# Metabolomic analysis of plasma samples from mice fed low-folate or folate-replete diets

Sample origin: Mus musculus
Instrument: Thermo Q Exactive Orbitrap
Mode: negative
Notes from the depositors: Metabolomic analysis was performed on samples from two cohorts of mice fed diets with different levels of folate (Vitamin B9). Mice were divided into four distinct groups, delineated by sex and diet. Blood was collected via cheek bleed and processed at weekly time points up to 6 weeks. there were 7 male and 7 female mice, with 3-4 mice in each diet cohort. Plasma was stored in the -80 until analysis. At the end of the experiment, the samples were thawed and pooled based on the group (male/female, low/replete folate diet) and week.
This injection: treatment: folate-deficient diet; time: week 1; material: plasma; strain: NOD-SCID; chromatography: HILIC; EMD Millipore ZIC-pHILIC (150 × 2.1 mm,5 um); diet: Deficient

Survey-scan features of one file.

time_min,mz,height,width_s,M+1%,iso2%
5.00,111.020,1.7e6,18,5,-
5.02,243.063,9.4e5,18,-,-
5.02,82.954,6.4e5,11,-,-
5.02,327.025,5.0e5,11,11,34
5.04,164.072,1.5e7,19,10,-
5.04,408.142,9.6e5,15,19,-
5.04,132.868,5.3e5,40,-,-
5.04,173.096,5.2e5,20,-,-
5.04,418.169,4.9e5,15,9,-
5.05,174.099,7.1e6,20,-,-
5.05,147.046,7.3e5,18,10,-
5.05,114.936,4.9e5,60,-,-
5.07,166.018,4.6e6,18,5,5
5.09,132.868,5.3e5,8,-,-
5.13,166.055,2.9e6,14,-,-
5.13,181.051,2.5e6,18,10,-
5.13,245.078,8.4e5,18,12,-
5.21,103.040,3.3e6,6,-,-
5.23,196.029,9.5e5,19,6,6
5.35,91.040,9.9e5,14,4,-
5.39,103.040,5.6e6,21,4,1
5.45,166.055,3.1e6,20,-,-
5.45,172.958,6.9e5,43,-,-
5.47,130.088,2.7e6,5,-,-
5.49,89.025,3.6e6,5,-,-
5.51,137.105,7.4e5,5,-,-
5.53,89.025,1.3e7,4,-,-
5.55,114.936,5.8e5,24,-,-
5.59,166.055,3.3e6,7,-,-
5.59,201.058,1.3e6,8,7,-
5.61,94.981,4.0e6,65,-,-
5.61,132.868,7.6e5,32,-,-
5.61,170.997,5.1e5,133,-,-
5.68,166.055,3.2e6,5,-,-
5.70,89.024,3.3e8,9,-,-
5.70,271.975,6.2e5,18,-,-
5.70,348.953,5.8e5,15,-,-
5.72,130.088,2.6e7,16,6,-
5.72,137.105,5.2e6,15,-,-
5.72,223.799,6.6e5,47,-,-
5.72,826.408,5.6e5,54,-,-
5.76,221.013,1.9e6,16,7,-
5.76,89.028,1.1e6,18,-,-
5.76,287.990,8.8e5,17,-,-
5.76,825.740,6.0e5,54,-,-
5.78,187.042,1.1e8,17,7,-
5.78,186.046,2.9e7,16,2,27
5.78,270.976,5.4e6,20,-,-
5.78,288.986,2.9e6,18,-,-
5.78,269.979,1.5e6,18,-,-
5.78,192.998,8.9e5,21,-,-
5.80,89.025,3.7e8,13,3,1
5.82,114.936,6.4e5,31,-,-
5.82,187.035,5.9e5,20,-,-
5.84,89.003,1.2e6,5,-,-
5.84,87.009,1.1e6,18,-,-
5.84,187.033,8.1e5,16,-,-
5.86,89.022,2.6e6,7,-,-
5.86,189.046,1.4e6,16,10,-
5.86,115.021,1.3e6,17,-,-
5.86,89.029,5.6e5,18,-,-
5.88,90.028,1.2e7,5,-,-
5.93,166.055,3.4e6,21,-,-
5.93,103.040,1.9e6,15,5,-
5.95,89.025,1.8e8,6,-,-
5.99,91.029,4.8e5,8,-,-
6.05,132.868,5.2e5,10,-,-
6.11,166.055,3.1e6,34,-,-
6.15,130.088,1.5e7,11,0,-
6.15,128.036,6.0e5,12,-,-
6.17,137.105,4.9e6,15,-,-
6.21,267.074,7.2e6,16,11,1
6.21,135.032,1.5e6,16,-,-
6.23,89.025,1.0e7,9,-,-
6.23,148.044,9.9e5,5,-,-
6.24,196.073,1.1e6,15,11,-
6.24,119.035,5.5e5,6,-,-
6.26,91.022,8.5e5,160,-,-
6.32,154.058,1.3e6,6,-,-
6.34,119.035,7.6e5,11,5,-
6.36,114.936,5.4e5,136,-,-
6.40,128.036,2.1e7,16,6,1
6.40,148.044,3.8e6,15,-,-
6.40,154.058,2.0e6,9,-,-
6.40,155.010,1.7e6,14,6,-
6.40,111.020,1.5e6,14,4,-
6.40,302.001,9.3e5,20,-,-
6.40,149.046,8.8e5,14,6,-
6.40,134.049,6.2e5,16,-,-
6.44,203.083,2.2e7,16,13,1
6.44,429.156,6.0e5,14,23,-
6.46,132.868,1.4e6,79,-,-
6.46,134.866,1.1e6,73,-,-
6.46,116.051,5.7e5,18,4,-
6.46,414.171,5.1e5,18,20,-
6.48,377.049,1.1e6,16,16,7
6.48,170.997,5.7e5,136,-,-
6.50,225.065,6.7e5,22,13,-
6.54,408.092,5.6e5,21,17,11
6.64,89.025,3.6e6,5,-,-
6.68,89.025,4.0e6,14,-,-
6.69,187.073,1.3e6,14,8,-
6.71,163.062,1.0e7,5,12,-
6.71,166.055,3.2e6,14,-,-
6.75,242.079,6.4e5,14,12,-
6.79,137.036,1.8e6,5,-,-
6.79,126.987,1.1e6,6,3,-
6.81,223.029,6.1e5,20,8,-
6.85,163.062,2.7e7,9,-,-
6.85,124.992,2.7e7,12,2,5
6.85,327.131,2.1e6,13,12,-
6.85,291.090,9.1e5,11,10,-
6.85,146.046,8.7e5,15,6,-
6.87,119.035,3.3e6,14,4,-
6.87,101.025,5.1e5,14,-,-
6.89,137.036,2.6e6,11,6,1
6.93,189.041,3.7e6,13,7,1
6.97,243.063,7.1e6,14,10,1
6.97,205.833,6.4e5,112,-,-
6.97,146.083,5.7e5,14,7,-
6.97,203.835,5.7e5,111,-,-
6.99,166.055,3.2e6,11,-,-
6.99,153.031,6.6e5,14,7,-
6.99,196.867,6.2e5,163,-,-
7.03,172.958,1.0e6,9,-,-
7.03,221.067,6.7e5,15,9,-
7.05,155.047,5.4e5,14,7,-
7.07,194.869,6.7e5,163,-,-
7.09,172.958,1.2e6,57,-,-
7.15,868.840,4.9e5,44,-,-
7.17,151.026,8.5e5,5,-,-
7.18,259.130,1.0e6,18,-,-
7.20,166.055,3.3e6,47,-,-
7.22,116.072,1.7e7,13,5,-
7.22,122.086,1.6e6,12,-,-
7.26,151.027,1.4e6,11,5,-
7.28,129.020,6.1e5,19,-,-
7.30,191.020,6.5e5,18,8,-
7.36,152.996,1.7e6,5,-,-
7.38,282.085,1.1e6,14,12,-
7.46,152.996,2.3e6,9,3,-
7.50,114.056,5.9e6,12,5,1
7.50,120.070,1.6e6,12,-,-
7.70,354.033,1.4e6,14,12,-
7.72,180.067,1.6e7,13,10,1
7.72,383.123,1.2e6,12,21,2
7.72,393.151,7.2e5,13,12,-
7.72,179.057,5.5e5,20,18,11
7.74,190.094,5.1e6,14,-,-
7.74,202.049,7.8e5,18,10,-
7.74,886.560,7.6e5,78,46,-
7.74,391.155,5.3e5,15,20,-
7.76,105.019,6.6e5,14,-,-
7.78,149.046,6.1e5,18,7,-
7.93,166.055,2.8e6,13,-,-
7.95,101.025,4.9e5,12,-,-
7.97,94.981,3.9e6,7,-,-
8.03,277.087,6.2e5,11,9,6
8.05,135.030,1.1e6,5,-,-
8.09,166.055,2.8e6,10,-,-
8.09,172.958,1.2e6,14,-,-
8.09,154.948,5.9e5,38,-,-
8.17,167.021,1.1e6,4,-,-
8.19,173.094,6.4e5,12,6,-
8.21,135.030,3.0e6,10,-,-
8.25,164.039,6.3e5,9,-,-
8.27,135.030,4.1e6,9,-,-
8.35,245.115,5.6e5,12,14,-
8.37,167.021,3.6e7,12,6,1
8.37,335.050,1.3e7,9,10,2
8.37,94.981,4.0e6,29,-,-
8.37,189.004,6.4e5,11,7,-
8.37,168.019,5.1e5,11,7,-
8.39,169.850,7.7e5,8,-,-
8.39,167.852,5.3e5,8,-,-
8.43,245.044,1.3e6,11,9,-
8.43,222.765,5.8e5,8,-,-
8.45,165.041,8.3e5,13,6,-
8.46,135.030,1.4e7,12,5,1
8.46,123.902,1.5e6,102,-,-
8.46,323.080,1.4e6,11,11,3
8.46,78.919,1.3e6,6,-,-
8.46,272.944,7.8e5,13,9,-
8.46,239.004,6.0e5,15,-,-
8.46,125.900,5.9e5,94,-,-
8.48,134.866,3.6e6,5,-,-
8.48,279.053,2.2e6,7,8,2
8.48,80.917,1.8e6,7,-,-
8.48,178.816,1.7e6,12,-,-
8.48,176.818,1.1e6,12,-,-
8.48,180.813,7.7e5,12,-,-
8.48,278.057,5.2e5,7,-,-
8.48,213.784,5.2e5,7,-,-
8.50,270.946,7.9e5,13,-,-
8.50,214.784,6.1e5,9,-,-
8.52,169.834,1.8e6,11,-,-
8.52,78.919,1.8e6,8,-,-
8.52,171.832,8.3e5,12,-,-
8.52,216.781,5.5e5,11,-,-
8.54,168.837,1.0e6,6,-,-
8.56,134.866,6.1e6,6,-,-
8.56,254.883,5.6e5,11,-,-
8.56,252.885,5.4e5,9,-,-
8.58,226.997,2.9e6,13,7,34
8.58,157.037,1.9e6,12,5,-
8.58,179.057,1.4e6,5,-,-
8.58,172.830,1.0e6,23,-,-
8.60,170.834,2.0e6,21,-,-
8.60,650.142,1.6e6,11,40,33
8.60,258.983,1.3e6,8,6,95
8.62,96.970,1.1e6,7,-,-
8.62,210.932,9.8e5,9,-,-
8.64,208.935,2.4e6,9,-,-
8.66,179.057,1.9e6,7,-,-
8.66,198.089,1.1e6,10,-,-
8.66,286.912,8.5e5,12,-,-
8.68,361.008,1.8e6,12,12,5
8.68,232.925,9.1e5,13,-,-
8.70,92.928,1.1e6,15,-,-
8.72,471.080,6.3e5,12,25,-
8.72,196.065,5.7e5,19,-,-
8.74,319.007,6.0e6,10,14,37
8.74,283.030,3.5e6,10,6,4
8.74,318.011,1.6e6,10,-,-
8.74,282.034,9.0e5,9,11,22
8.74,94.925,7.9e5,15,-,-
8.74,248.055,5.2e5,16,-,-
8.76,96.970,1.7e6,9,-,-
8.76,246.058,1.5e6,17,-,-
8.76,280.104,5.8e5,12,20,-
8.78,507.057,5.3e5,12,-,-
8.80,128.036,1.1e6,14,-,-
8.80,98.967,8.2e5,14,-,-
8.80,308.099,8.0e5,8,14,-
8.81,215.033,1.4e8,12,7,34
8.81,89.025,4.4e6,13,-,-
8.81,94.981,2.8e6,6,-,-
8.83,136.863,1.9e6,38,-,-
8.83,129.020,6.8e5,12,-,-
8.85,132.868,5.7e6,39,-,-
8.85,169.834,1.9e6,6,-,-
8.85,167.837,1.4e6,6,-,-
8.85,163.074,1.3e6,5,-,-
8.85,171.832,7.7e5,6,-,-
8.87,134.866,5.5e6,25,-,-
8.87,118.051,4.0e6,10,4,-
8.87,292.073,1.9e6,10,10,33
8.87,123.062,5.1e5,10,-,-
8.89,323.080,6.5e5,16,-,-
8.91,242.080,2.9e6,13,7,-
8.91,166.055,1.5e6,5,-,-
8.95,163.074,6.4e6,7,-,-
8.95,171.007,4.7e6,10,3,-
8.95,318.097,2.1e6,10,11,-
8.95,101.025,9.7e5,12,-,-
8.97,154.063,1.6e7,15,6,-
8.97,130.062,2.2e6,10,5,-
8.97,256.096,1.7e6,10,10,-
8.97,197.022,1.0e6,10,6,-
8.97,71.014,9.8e5,12,-,-
8.97,328.117,5.0e5,10,-,-
8.99,88.041,5.7e6,7,3,-
8.99,310.126,8.7e5,12,11,-
8.99,387.166,8.1e5,9,15,-
9.01,195.051,2.0e7,10,7,1
9.01,383.101,6.6e6,9,14,4
9.01,382.105,1.8e6,9,-,-
9.03,353.091,1.5e6,9,14,-
9.05,88.041,5.7e6,8,3,-
9.05,165.041,2.3e6,12,6,-
9.05,130.051,1.4e6,13,6,-
9.05,71.014,1.2e6,5,-,-
9.05,143.035,7.8e5,14,-,-
9.08,123.902,1.3e6,17,-,-
9.10,166.055,1.7e6,13,-,-
9.14,293.011,1.2e6,18,5,40
9.14,87.009,6.6e5,32,-,-
9.16,89.025,5.0e6,15,4,1
9.16,170.834,1.9e6,12,6,53
9.16,71.014,1.7e6,12,4,-
9.16,85.030,1.0e6,22,-,-
9.16,119.035,8.7e5,15,-,-
9.16,131.035,5.8e5,24,7,-
9.18,113.025,4.6e6,15,6,-
9.18,179.057,3.3e6,15,7,-
9.18,101.025,1.9e6,16,5,-
9.18,168.837,1.2e6,12,-,-
9.18,359.120,8.9e5,12,16,-
9.18,95.014,5.4e5,20,-,-
9.20,145.062,1.2e7,3,-,-
9.20,547.169,4.2e6,16,24,5
9.20,161.046,2.2e6,22,8,-
9.20,143.035,1.1e6,12,9,-
9.20,546.173,1.1e6,15,-,-
9.22,367.106,3.0e7,32,14,3
9.22,366.110,7.5e6,32,-,-
9.22,166.055,1.6e6,101,-,-
9.22,302.136,6.4e5,13,13,-
9.22,555.157,6.3e5,18,18,-
9.22,124.007,4.9e5,3,-,-
9.24,445.084,1.1e6,25,15,-
9.26,307.115,8.4e5,10,12,-
9.28,167.044,8.6e5,15,6,-
9.30,325.126,5.2e6,9,13,2
9.30,313.114,2.4e6,8,11,-
9.30,361.008,1.2e6,13,14,7
9.31,145.062,6.9e7,10,0,1
9.31,127.052,6.5e6,9,6,2
9.31,146.065,3.8e6,12,1,-
9.31,128.036,3.5e6,12,6,-
9.31,146.059,5.0e5,12,-,-
9.33,126.003,2.1e6,5,-,-
9.33,292.059,1.5e6,9,7,4
9.35,321.081,5.8e5,14,-,-
9.39,124.003,5.5e5,9,-,-
9.41,271.004,2.3e6,20,-,-
9.43,124.008,7.9e7,16,2,5
9.43,175.025,7.0e5,15,-,-
9.45,499.052,7.1e5,10,11,-
9.45,125.007,5.9e5,16,-,-
9.45,79.957,5.8e5,9,-,-
9.47,466.125,3.6e6,14,17,3
9.47,249.022,2.0e6,13,3,8
9.47,341.110,1.6e6,13,15,3
9.47,165.020,1.0e6,12,10,-
9.47,124.003,6.3e5,12,-,-
9.49,131.046,1.9e6,13,5,-
9.49,121.030,7.0e5,20,-,-
9.57,297.973,5.2e5,23,-,-
9.59,223.799,5.6e5,97,-,-
9.61,170.834,7.7e5,14,6,52
9.61,168.837,4.9e5,14,-,-
9.64,161.046,2.0e6,8,7,-
9.66,188.057,1.3e6,12,7,-
9.66,125.900,6.2e5,95,-,-
9.74,186.005,7.9e5,11,6,-
9.74,896.910,7.2e5,21,87,-
9.74,114.020,6.1e5,12,5,-
9.76,154.063,1.0e6,14,-,-
9.76,208.935,5.4e5,18,-,-
9.78,132.868,1.2e6,60,-,-
9.78,284.099,8.4e5,9,9,-
9.80,104.035,5.6e6,9,4,-
9.80,108.043,1.4e6,7,-,-
9.80,278.001,7.3e5,8,-,-
9.80,232.925,5.1e5,15,-,-
9.82,286.061,3.4e6,11,8,4
9.82,166.018,6.4e5,11,-,-
9.84,146.046,8.9e6,5,-,-
9.84,152.060,5.6e6,5,-,-
9.84,214.049,2.6e6,12,6,-
9.92,146.046,1.7e7,8,6,1
9.92,152.060,1.1e7,9,-,-
9.92,128.036,3.1e6,12,5,-
9.92,134.049,1.6e6,9,-,-
9.92,147.043,6.0e5,12,7,-
9.96,131.083,1.6e7,11,6,1
9.96,174.089,1.0e7,11,7,1
9.96,349.185,1.1e6,8,14,-
9.96,371.167,8.1e5,9,20,-
9.96,247.094,7.1e5,11,8,-
9.98,134.049,9.3e5,5,-,-
9.98,196.071,7.0e5,14,9,-
9.98,130.051,5.1e5,9,7,-
10.00,174.041,8.7e6,11,7,1
10.02,160.062,1.3e6,5,7,-
10.09,137.041,1.2e7,11,-,-
10.09,132.030,6.1e6,11,4,1
10.09,159.030,1.8e6,11,6,-
10.11,89.025,1.3e6,7,-,-
10.17,171.007,3.0e6,11,4,24
10.19,229.012,6.7e5,11,6,-
10.21,224.024,2.0e6,9,7,4
10.27,94.981,4.4e6,8,-,-
10.27,232.925,6.6e5,26,-,-
10.31,274.105,2.7e6,11,11,1
10.33,172.958,2.6e6,27,-,-
10.33,154.948,1.3e6,27,-,-
10.43,94.981,4.8e6,27,-,-
10.43,117.020,2.2e6,11,4,-
10.45,147.030,3.7e6,23,-,-
10.55,145.015,7.8e5,5,-,-
10.57,191.020,2.9e6,22,6,1
10.57,129.020,2.5e6,21,6,1
10.59,87.009,1.3e6,21,3,-
10.61,260.126,5.7e5,12,11,-
10.65,145.015,9.8e6,6,6,-
10.67,101.025,4.9e6,8,5,-
10.67,239.017,1.5e6,13,7,9
10.67,247.031,5.2e5,13,-,-
10.67,243.024,5.1e5,14,-,-
10.71,101.025,5.4e6,7,4,1
10.77,229.012,5.7e5,14,7,-
10.77,234.914,5.0e5,6,-,-
10.78,96.970,1.0e7,5,-,-
10.80,254.914,1.6e6,35,-,-
10.80,236.903,1.2e6,34,-,-
10.84,123.902,9.9e5,15,-,-
10.86,334.881,1.8e6,18,-,-
10.86,292.924,1.5e6,13,-,-
